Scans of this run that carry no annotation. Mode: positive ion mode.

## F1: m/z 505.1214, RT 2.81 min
129.0600   0.373, 133.1025   0.491, 134.1021   0.356, 165.1259   0.356, 181.0501   0.542, 183.0542   0.356, 193.1586   0.356, 196.0652   0.373, 209.1561   0.780, 209.9868   0.644, 211.1712   0.729, 212.1734   0.525, 223.1278   0.390, 239.1270   0.390, 246.0121   0.373, 265.1346   0.508, 267.1494   1.000, 279.0883   0.373, 318.1552   0.458, 343.1760   0.390, 365.1362   0.373, 386.1466   0.441, 391.2186   0.373, 399.0674   0.373, 443.3028   0.508, 493.1288   0.424, 502.1258   0.407, 503.2286   0.390

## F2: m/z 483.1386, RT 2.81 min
123.0072   0.054, 123.0359   0.054, 127.0383   0.056, 137.0577   0.124, 138.0277   0.061, 140.0457   0.054, 151.0391   0.130, 153.0554   0.133, 154.0601   0.052, 169.0516   0.049, 171.0583   0.085, 177.1098   0.063, 181.0488   1.000, 182.0523   0.128, 199.0596   0.135, 203.0641   0.052, 215.0151   0.052, 231.0641   0.142, 241.0725   0.054, 267.1584   0.070, 301.0927   0.081, 305.1311   0.058, 314.1049   0.054, 320.0944   0.054, 325.0907   0.153, 343.1003   0.191, 439.1600   0.052, 463.1870   0.052

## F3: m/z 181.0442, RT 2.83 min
95.0479   0.070, 104.0596   0.076, 105.9338   0.064, 107.0697   0.274, 108.0913   0.064, 115.0009   0.079, 116.9858   0.064, 119.0398   0.058, 130.0965   0.064, 135.0247   0.076, 136.0505   0.128, 137.0979   0.067, 137.1375   0.073, 138.0316   0.073, 141.9580   0.125, 145.1247   0.070, 147.0438   0.125, 151.0707   0.064, 159.0477   0.067, 159.9731   0.073, 160.0648   0.076, 163.1316   1.000, 164.1338   0.303, 165.0918   0.061, 165.1368   0.128, 169.0647   0.061, 179.0703   0.242, 179.1051   0.114

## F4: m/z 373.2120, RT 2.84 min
95.0847   0.097, 105.0333   0.181, 108.0520   0.113, 109.1004   0.327, 117.0654   0.097, 119.0846   0.173, 127.1092   0.129, 133.1001   0.290, 135.1174   0.194, 149.0550   0.190, 175.1449   0.177, 191.1412   0.327, 193.0896   0.105, 193.1572   0.395, 205.0465   0.109, 209.1537   0.476, 210.1598   0.105, 211.1667   1.000, 212.1719   0.282, 221.0805   0.165, 237.0869   0.101, 273.1288   0.117, 311.1479   0.105, 318.6768   0.101, 319.0994   0.101, 333.0871   0.165, 339.1786   0.125, 371.1483   0.153

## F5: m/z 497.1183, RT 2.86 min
93.0331   0.053, 123.0469   0.059, 125.0591   0.069, 129.1029   0.064, 138.0307   0.059, 140.0463   0.059, 153.0542   0.074, 155.0696   0.046, 171.0655   0.044, 181.0488   1.000, 182.0526   0.096, 199.0581   0.206, 228.0760   0.036, 268.1586   0.042, 283.0717   0.033, 303.2206   0.034, 307.1057   0.034, 325.0929   0.084, 337.1031   0.176, 338.1089   0.064, 343.1004   0.234, 344.1045   0.080, 347.1140   0.065, 358.0704   0.039, 365.1336   0.046, 385.9006   0.038, 422.1237   0.036, 495.2486   0.038

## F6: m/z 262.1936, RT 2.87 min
105.0680   0.090, 109.1009   0.204, 119.0854   0.102, 122.1026   0.125, 123.0801   0.098, 125.0938   0.090, 127.1140   0.302, 128.0614   0.098, 144.1064   0.102, 145.0641   0.133, 153.0933   0.102, 171.0984   0.184, 173.0579   0.235, 173.1317   0.102, 177.0040   0.090, 189.1127   0.145, 195.0949   0.090, 205.0872   0.149, 208.1327   0.094, 209.1520   0.435, 210.1614   0.141, 227.1246   0.247, 227.1643   1.000, 228.1666   0.145, 235.0647   0.094, 243.1188   0.094, 245.1354   0.314, 255.1400   0.110

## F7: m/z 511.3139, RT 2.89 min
117.0891   0.044, 129.1038   0.056, 135.0801   0.043, 137.0328   0.056, 138.0587   0.046, 141.1217   0.058, 153.0500   0.070, 180.0616   0.044, 181.0491   0.199, 182.0493   0.044, 185.0435   0.044, 195.0754   0.050, 199.0590   0.050, 211.0599   0.043, 223.0744   0.043, 242.0628   0.052, 265.1249   0.043, 267.1550   1.000, 268.1614   0.215, 280.1508   0.054, 291.0989   0.044, 314.0857   0.056, 318.1375   0.043, 325.1055   0.062, 342.8116   0.046, 350.1241   0.046, 373.1234   0.046, 465.1360   0.048

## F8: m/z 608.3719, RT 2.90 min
133.0853   0.091, 167.1081   0.059, 177.1105   0.138, 181.0528   0.061, 182.0869   0.073, 187.0676   0.059, 210.0923   0.063, 215.1260   0.059, 244.0497   0.061, 265.1389   0.088, 267.1565   1.000, 268.1607   0.200, 293.1380   0.059, 297.1450   0.100, 314.6894   0.063, 317.1277   0.066, 337.1060   0.113, 365.1324   0.311, 367.1731   0.073, 413.1097   0.061, 427.1358   0.061, 470.7657   0.061, 483.6648   0.061, 560.2124   0.061, 591.3585   0.326, 592.3647   0.147, 593.3566   0.075, 605.6720   0.084

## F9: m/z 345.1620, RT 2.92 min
103.0500   0.068, 105.0330   0.270, 122.0364   0.125, 131.0462   0.071, 133.0639   0.195, 135.0859   0.060, 137.0587   0.844, 138.0603   0.083, 147.0881   0.056, 151.0756   0.071, 163.0742   1.000, 164.0775   0.154, 181.0493   0.164, 182.0554   0.058, 185.1139   0.409, 191.0334   0.060, 197.1107   0.054, 226.0747   0.054, 227.1402   0.054, 245.0898   0.064, 273.1353   0.054, 295.1334   0.112, 295.1906   0.062, 296.1431   0.058, 324.1016   0.056, 325.0867   0.068, 327.1607   0.122, 328.1631   0.081

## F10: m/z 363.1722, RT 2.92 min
94.0388   0.174, 105.0341   0.341, 106.0353   0.167, 107.0520   0.167, 119.0485   0.181, 122.0359   0.449, 123.0425   0.297, 131.0462   0.239, 137.0596   1.000, 141.1147   0.174, 145.0625   0.246, 150.0421   0.167, 153.0550   0.239, 157.0656   0.210, 163.0749   0.906, 164.0818   0.188, 167.0727   0.181, 175.0732   0.188, 203.1152   0.174, 209.0448   0.174, 239.0779   0.196, 263.1024   0.181, 265.1768   0.174, 290.1127   0.196, 295.1310   0.377, 327.1513   0.261, 361.1809   0.181, 363.1747   0.275

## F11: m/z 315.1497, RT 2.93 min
105.0324   0.406, 105.0700   0.065, 106.0341   0.074, 107.0493   0.504, 108.0210   0.068, 115.0533   0.092, 133.0645   0.138, 138.1031   0.074, 149.0587   1.000, 150.0607   0.120, 153.0845   0.071, 161.0574   0.086, 165.0861   0.071, 171.0324   0.083, 171.9593   0.095, 178.0770   0.074, 178.0982   0.074, 209.0530   0.068, 216.0836   0.071, 237.1512   0.074, 263.1653   0.111, 264.1709   0.071, 265.0862   0.074, 278.1360   0.074, 281.1435   0.074, 283.0838   0.080, 283.1592   0.071, 313.1044   0.074

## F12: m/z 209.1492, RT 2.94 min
95.0896   0.100, 101.0936   0.104, 105.0320   0.147, 105.0692   0.161, 108.0545   0.104, 109.1015   0.183, 121.0638   0.165, 123.0794   0.197, 131.0454   0.122, 133.0311   0.104, 133.0989   0.204, 135.1171   0.133, 145.0271   0.172, 147.0423   0.151, 148.0551   0.136, 149.0594   0.283, 149.1318   0.251, 151.1124   0.276, 153.0550   0.129, 175.1480   0.158, 177.0545   1.000, 178.0573   0.125, 181.0864   0.287, 191.0702   0.556, 191.1382   0.122, 192.0724   0.240, 193.1589   0.100, 209.1531   0.513

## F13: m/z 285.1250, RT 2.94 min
93.0696   0.051, 99.0451   0.053, 107.0479   0.042, 113.0555   0.048, 123.0447   0.046, 123.0800   0.044, 131.1055   0.057, 160.0723   0.042, 163.0786   0.046, 171.1390   0.057, 172.0140   0.053, 185.1230   0.042, 187.1657   0.051, 192.9735   0.055, 205.1205   0.044, 215.1260   0.055, 215.9929   0.046, 230.2218   0.048, 233.1118   0.051, 233.1573   0.067, 245.0664   0.080, 247.0280   0.051, 260.9429   0.053, 264.1256   0.046, 268.1116   0.053, 281.0482   0.053, 283.1460   0.093, 285.1291   1.000

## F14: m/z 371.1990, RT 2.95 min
96.0897   0.111, 105.0694   0.144, 107.0489   0.189, 111.1176   0.128, 117.0676   0.111, 119.0818   0.128, 122.0725   0.152, 133.0635   0.111, 133.0995   0.292, 135.1164   0.152, 137.0940   0.226, 145.0493   0.230, 149.1287   0.144, 151.1136   0.132, 191.1432   0.399, 192.1430   0.165, 193.1551   0.148, 194.1574   0.161, 209.1532   1.000, 210.1545   0.300, 211.0860   0.115, 211.1676   0.547, 237.1420   0.148, 251.1646   0.111, 263.1668   0.107, 348.1477   0.119, 369.1267   0.140, 369.2213   0.206

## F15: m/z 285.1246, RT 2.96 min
101.0576   0.245, 103.0748   0.292, 110.9793   0.236, 113.0266   0.217, 119.0885   0.377, 124.0480   0.283, 128.0163   0.236, 133.0956   0.236, 151.0764   0.274, 157.0182   0.236, 157.1179   0.255, 165.0262   0.255, 165.0927   0.330, 183.0647   0.226, 183.1028   0.255, 191.0285   0.255, 191.1522   0.226, 200.0636   0.283, 201.0857   0.283, 205.1575   0.340, 209.1166   0.330, 223.2407   0.226, 229.0408   0.255, 243.2323   0.292, 247.2406   0.368, 260.0668   0.264, 265.2512   0.255, 283.1501   1.000

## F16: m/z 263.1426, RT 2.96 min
99.0456   0.157, 107.0458   0.157, 109.0991   0.131, 116.0608   0.121, 125.0955   0.252, 145.0672   0.116, 147.0784   0.121, 155.0636   0.121, 171.1013   0.601, 172.1000   0.202, 173.0594   0.177, 176.1876   0.126, 180.1176   0.131, 189.1106   0.399, 190.0658   0.227, 201.0209   0.121, 209.1160   0.126, 209.1527   0.768, 210.1570   0.197, 211.1321   0.116, 217.0826   0.313, 219.0247   0.121, 220.1325   0.116, 227.1270   1.000, 228.1313   0.182, 245.1351   0.646, 246.1392   0.217, 261.1058   0.217

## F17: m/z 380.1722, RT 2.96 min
109.0193   0.089, 120.0571   0.111, 121.0591   0.093, 125.0931   0.093, 133.0864   0.104, 135.1148   0.078, 137.0607   0.081, 145.0696   0.085, 150.0670   0.174, 159.1028   0.089, 175.0415   0.081, 179.1078   0.089, 185.1202   0.089, 190.9983   0.089, 198.0216   0.081, 206.1154   0.081, 211.1173   0.085, 248.1380   1.000, 249.1415   0.167, 258.1721   0.100, 259.0610   0.081, 265.0667   0.085, 285.1023   0.107, 285.1358   0.081, 330.1425   0.104, 332.1759   0.093, 334.1682   0.081, 378.1636   0.100

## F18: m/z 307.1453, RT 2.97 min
103.0529   0.074, 112.0732   0.084, 115.0542   0.081, 116.9514   0.081, 121.0285   0.068, 137.0560   0.087, 147.0133   0.068, 166.0560   0.074, 167.0285   0.084, 178.0504   0.074, 181.0420   0.071, 183.1037   0.068, 185.0310   0.074, 185.1202   0.071, 191.1467   0.068, 195.0449   0.081, 215.0939   0.074, 216.1185   0.074, 223.0595   0.078, 239.0672   0.065, 255.1590   0.065, 263.0779   0.074, 263.1603   0.078, 265.0569   0.078, 269.1478   0.068, 305.1424   0.214, 305.2154   0.068, 307.1489   1.000

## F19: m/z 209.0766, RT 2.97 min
105.0329   0.132, 118.0375   0.095, 119.0862   0.076, 121.0632   0.185, 122.0697   0.068, 123.0810   0.088, 124.9730   0.066, 126.0533   0.063, 129.8789   0.076, 130.0363   0.088, 131.0489   0.095, 133.0993   0.076, 145.0280   0.212, 147.0408   0.205, 148.0517   0.083, 149.0574   0.381, 149.0953   0.063, 151.1111   0.144, 153.0553   0.107, 163.0420   0.093, 177.0531   1.000, 178.0571   0.088, 181.0473   0.090, 181.0849   0.224, 191.0706   0.610, 192.0705   0.185, 198.0831   0.080, 207.0612   0.066

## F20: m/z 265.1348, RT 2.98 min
101.0376   0.300, 109.0961   0.275, 115.0529   0.350, 116.0538   0.313, 117.0697   0.538, 121.0916   0.350, 128.0613   0.288, 130.0375   0.313, 131.0802   0.275, 134.0722   0.325, 137.0956   0.313, 145.0621   0.325, 161.1279   0.563, 167.0567   0.350, 173.0588   0.625, 182.0197   0.288, 187.0702   0.275, 189.1072   0.288, 190.0628   0.650, 201.0828   0.313, 203.0697   0.488, 205.0852   0.675, 209.1156   0.750, 214.0221   0.300, 217.0864   0.488, 227.0591   0.425, 229.1392   0.450, 263.1257   1.000

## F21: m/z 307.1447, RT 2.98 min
110.9458   0.828, 113.0562   0.828, 123.0797   0.759, 135.0778   0.828, 136.0616   0.759, 143.0959   0.793, 151.0397   0.897, 154.0576   0.655, 163.0796   0.655, 181.0447   0.690, 191.0037   0.759, 193.1336   0.897, 205.0862   0.897, 221.0626   1.000, 227.1610   0.724, 229.1048   0.759, 233.1147   0.690, 234.1144   0.759, 242.1029   0.793, 243.1001   0.724, 263.0682   0.759, 265.1391   0.862, 268.0887   1.000, 271.1279   0.655, 289.1478   0.586, 305.1295   0.828

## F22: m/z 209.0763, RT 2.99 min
91.0517   0.090, 103.0545   0.084, 105.0324   0.074, 105.0672   0.055, 107.0471   0.087, 107.0863   0.060, 109.0972   0.073, 119.0449   0.052, 121.0629   0.121, 131.0477   0.114, 135.0786   0.059, 145.0267   0.210, 147.0428   0.114, 148.0516   0.074, 149.0596   0.151, 151.1104   0.083, 153.0542   0.136, 163.0770   0.053, 172.1011   0.056, 177.0532   0.790, 178.0541   0.101, 179.0624   0.074, 181.0818   0.135, 191.0698   0.628, 192.0737   0.146, 194.0571   0.063, 207.1365   0.088, 209.0795   1.000

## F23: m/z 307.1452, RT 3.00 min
97.9657   0.447, 151.1398   0.468, 155.0363   0.426, 179.1076   0.426, 181.0874   0.511, 183.0296   0.553, 195.0808   0.490, 197.0574   0.490, 210.0788   0.553, 211.0781   0.915, 215.0616   0.490, 223.0474   0.468, 225.0413   0.468, 229.0977   0.681, 229.1609   0.426, 234.0352   0.681, 245.0653   0.511, 245.1408   0.426, 249.0348   0.511, 249.1478   0.511, 263.0810   0.745, 266.1486   0.575, 289.1465   0.468, 291.0966   0.447, 291.1573   0.702, 299.0800   0.468, 305.1344   1.000, 305.1898   0.851

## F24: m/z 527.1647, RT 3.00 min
96.9940   0.056, 110.0346   0.087, 125.0597   0.063, 137.0559   0.083, 139.0368   0.078, 140.0445   0.092, 153.0542   0.226, 155.0685   0.056, 181.0481   1.000, 182.0506   0.190, 185.0813   0.139, 199.0577   0.264, 227.0956   0.060, 265.0826   0.081, 267.0771   0.058, 275.0932   0.076, 309.1552   0.058, 310.0877   0.056, 325.0897   0.128, 334.1570   0.063, 337.0998   0.130, 339.1070   0.067, 339.1839   0.060, 343.1005   0.233, 365.1327   0.081, 366.1422   0.074, 401.1629   0.060, 432.1961   0.067

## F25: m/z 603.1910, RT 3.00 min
138.0632   0.325, 156.0653   0.337, 167.0712   0.446, 174.0668   0.325, 190.0705   0.482, 197.0809   0.626, 209.0777   0.494, 209.1778   0.361, 218.1280   0.301, 220.0910   0.313, 237.0499   0.325, 245.0701   0.325, 263.0751   0.421, 265.1066   0.301, 291.1135   0.590, 321.1284   0.373, 331.1195   0.590, 332.1212   0.434, 337.1013   0.602, 365.1347   1.000, 379.1497   0.301, 401.1589   0.482, 415.1686   0.687, 416.1682   0.385, 433.1638   0.373, 457.6832   0.301, 509.2403   0.301, 601.2757   0.373

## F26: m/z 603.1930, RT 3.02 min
103.0540   0.369, 124.0523   0.446, 146.0770   0.462, 155.0859   0.446, 161.0093   0.385, 181.0493   0.462, 185.0363   0.446, 187.0729   0.400, 190.0687   0.369, 197.0785   0.800, 201.0067   0.385, 207.0827   0.415, 227.0554   0.538, 263.0787   0.831, 265.1016   0.769, 268.1190   0.431, 270.1565   0.431, 289.1076   0.385, 291.1141   0.431, 321.1248   0.385, 331.0135   0.400, 337.1078   0.446, 365.1390   0.831, 395.1963   0.492, 409.0703   0.385, 415.1580   1.000, 519.6754   0.615, 600.6986   0.446

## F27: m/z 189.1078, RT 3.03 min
93.0714   0.081, 97.1011   0.205, 99.0807   0.051, 105.0727   0.062, 107.0848   0.141, 108.0933   0.066, 111.0798   0.073, 115.0520   0.053, 123.0799   0.055, 125.0951   1.000, 126.0978   0.172, 135.0796   0.099, 135.1170   0.051, 140.0585   0.055, 143.1059   0.123, 149.0937   0.051, 153.0895   0.154, 154.0952   0.059, 163.9338   0.053, 167.9753   0.053, 171.0660   0.084, 171.1005   0.857, 172.1061   0.106, 173.0942   0.053, 175.0410   0.057, 176.0424   0.053, 187.0756   0.053, 189.1107   0.463

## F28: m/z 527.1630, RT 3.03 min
125.0584   0.121, 138.0318   0.079, 140.0440   0.224, 153.0539   0.172, 154.0620   0.079, 181.0485   1.000, 182.0531   0.211, 182.1002   0.100, 185.0794   0.169, 199.0581   0.169, 227.0628   0.079, 245.0701   0.112, 251.1635   0.079, 265.1436   0.103, 266.1358   0.076, 271.0854   0.082, 283.1520   0.076, 285.1324   0.069, 287.0908   0.076, 291.1564   0.079, 337.1007   0.091, 338.1033   0.124, 343.0359   0.076, 343.1037   0.314, 365.1363   0.163, 393.9129   0.069, 430.0992   0.085, 489.2115   0.073

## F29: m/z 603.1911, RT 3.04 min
125.0953   0.063, 145.0528   0.071, 173.0402   0.071, 177.0542   0.096, 181.0507   0.090, 190.0686   0.068, 207.0679   0.088, 209.0477   0.197, 209.0936   0.066, 225.0503   0.066, 227.0598   0.236, 228.0616   0.112, 245.0680   0.408, 247.0091   0.071, 255.0813   0.079, 261.3122   0.085, 263.0783   0.466, 265.1410   0.153, 305.1425   0.068, 309.1554   0.066, 337.1019   0.068, 365.1361   0.131, 399.1428   0.066, 414.2984   0.066, 415.1644   1.000, 416.1683   0.307, 417.1634   0.140, 438.1396   0.068

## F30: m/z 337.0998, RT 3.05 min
98.9758   0.041, 102.0714   0.041, 123.1372   0.036, 126.9701   0.041, 127.0418   0.043, 129.0147   0.036, 130.0737   0.038, 141.0885   0.036, 145.0862   0.046, 149.0961   0.032, 151.0763   0.044, 176.0845   0.034, 177.1123   0.041, 208.0866   0.036, 209.0628   0.039, 209.1174   0.034, 219.1217   0.048, 221.1157   0.048, 235.0613   0.044, 243.1340   0.039, 245.1066   0.034, 254.0357   0.036, 257.2432   0.036, 290.0853   0.043, 319.1629   0.053, 335.1458   0.041, 335.1804   0.191, 337.1024   1.000

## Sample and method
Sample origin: Homo sapiens
MS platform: maXis
Material: skin swab
Project: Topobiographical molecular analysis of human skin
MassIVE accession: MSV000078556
